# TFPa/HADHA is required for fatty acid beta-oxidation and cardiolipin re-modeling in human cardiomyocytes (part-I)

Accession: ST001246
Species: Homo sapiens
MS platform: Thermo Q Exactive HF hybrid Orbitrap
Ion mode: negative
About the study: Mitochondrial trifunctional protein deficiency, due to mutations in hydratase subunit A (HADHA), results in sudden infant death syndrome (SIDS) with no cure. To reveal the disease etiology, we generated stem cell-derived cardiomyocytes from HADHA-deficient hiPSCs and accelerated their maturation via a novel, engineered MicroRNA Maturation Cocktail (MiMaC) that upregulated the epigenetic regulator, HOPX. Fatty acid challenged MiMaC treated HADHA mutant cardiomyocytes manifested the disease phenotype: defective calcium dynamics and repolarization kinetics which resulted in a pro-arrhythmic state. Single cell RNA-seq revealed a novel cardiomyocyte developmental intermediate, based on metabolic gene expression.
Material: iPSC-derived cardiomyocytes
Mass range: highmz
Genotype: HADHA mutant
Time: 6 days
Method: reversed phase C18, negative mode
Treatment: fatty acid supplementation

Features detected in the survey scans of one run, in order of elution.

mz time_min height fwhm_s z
1582.0745 6.44 1.8e4 4 1
1494.0912 6.44 1.6e4 4 1
1580.0820 6.44 1.9e4 5 -
1517.0813 6.44 1.9e4 3 -
1593.1176 6.45 1.8e4 5 -
1511.1635 6.46 9.1e4 3 -
1539.0715 6.46 7.6e4 4 1
1502.1976 6.46 6.3e4 2 1
1513.1664 6.46 1.7e4 4 -
1542.0822 6.46 2.4e4 3 -
1538.0689 6.47 7.8e4 4 -
1602.0859 6.47 1.8e4 3 1
1541.0825 6.47 4.3e4 4 -
1556.0995 6.47 3.5e4 2 1
1510.1572 6.47 1.1e5 5 -
1562.1102 6.47 9.2e4 3 1
1543.1001 6.47 4.7e4 3 1
1512.1639 6.47 4.4e4 4 -
1590.1090 6.47 2.8e4 5 1
1638.0964 6.47 2.3e4 4 1
1644.1151 6.47 2.3e4 3 1
1570.1144 6.47 2.1e4 4 -
1578.0761 6.47 1.7e4 4 1
1297.8678 6.47 1.5e4 3 1
1496.1504 6.48 9.2e4 3 1
1518.1181 6.48 6.0e4 4 1
1606.0924 6.48 5.0e4 3 -
1609.1080 6.48 2.8e4 3 1
1579.1812 6.48 2.0e4 3 1
1237.8471 6.48 2.0e4 3 1
1706.1206 6.48 1.7e4 3 -
1624.1207 6.49 3.0e4 3 1
1635.1191 6.49 2.1e4 3 1
1630.1359 6.49 6.5e4 3 -
1632.1294 6.49 6.2e4 3 1
1607.0967 6.49 4.8e4 3 -
1611.1267 6.49 3.2e4 3 1
1530.1401 6.50 5.3e4 3 1
1571.1210 6.50 1.6e4 4 -
1509.1445 6.50 1.0e5 4 -
1574.1530 6.50 8.4e4 3 1
1700.2861 6.50 8.0e4 3 1
1435.1262 6.50 7.0e4 6 1
1631.1394 6.50 6.6e4 3 -
1534.1539 6.50 6.5e4 6 1
1634.1187 6.50 4.7e4 3 -
1608.0958 6.50 4.5e4 3 -
1588.1339 6.50 4.3e4 3 1
1586.1483 6.50 3.4e4 2 1
1565.1883 6.50 3.2e4 2 -
1349.8684 6.50 3.0e4 4 1
1598.1542 6.50 2.9e4 2 -
1556.1369 6.50 2.8e4 2 1
1698.1555 6.50 2.3e4 3 1
1674.1267 6.50 2.1e4 3 1
1613.1361 6.50 2.1e4 3 -
1359.8232 6.50 2.1e4 2 1
1707.1220 6.50 1.7e4 3 1
1656.1437 6.50 1.6e4 3 1
1583.1129 6.50 1.5e4 3 -
1502.1539 6.50 6.6e4 3 1
1768.3149 6.50 4.9e4 2 1
1674.2644 6.50 1.8e4 3 1
1384.8752 6.51 2.6e4 4 -
1602.1998 6.52 4.2e4 4 1
1705.2465 6.52 1.8e4 2 1
1627.2198 6.52 2.5e4 3 -
1759.2514 6.52 2.3e4 2 1
1323.8515 6.52 7.0e4 4 1
1677.2499 6.52 6.5e4 2 1
1579.2593 6.52 5.3e4 2 1
1667.2236 6.52 4.8e4 2 1
1530.2353 6.52 4.8e4 3 1
1601.2072 6.52 4.0e4 4 -
1383.8729 6.52 3.4e4 4 -
1631.2475 6.52 2.5e4 3 1
1563.2240 6.52 2.4e4 3 1
1707.2446 6.52 2.1e4 3 1
1773.2589 6.52 2.1e4 2 1
1767.2461 6.52 2.0e4 2 -
1591.2525 6.53 7.3e4 4 1
1375.0965 6.53 4.7e4 6 1
1617.2683 6.53 4.0e4 3 1
1296.1220 6.53 4.0e4 3 1
1533.2446 6.53 2.5e4 3 1
1653.2437 6.53 2.1e4 3 1
1845.4332 6.53 2.0e4 3 -
1515.2234 6.54 1.0e5 5 -
1689.3519 6.54 8.7e4 5 -
1293.1196 6.54 6.8e4 2 1
1361.1458 6.54 5.9e4 2 1
1593.2652 6.54 5.8e4 7 -
1443.1241 6.54 5.0e4 3 1
1598.2527 6.54 4.8e4 3 1
1532.2396 6.54 4.2e4 4 -
1489.1869 6.54 4.1e4 3 1
1364.1472 6.54 3.6e4 2 1
1565.2374 6.54 2.9e4 6 1
1447.1386 6.54 2.7e4 3 1
1614.2824 6.54 2.6e4 3 -
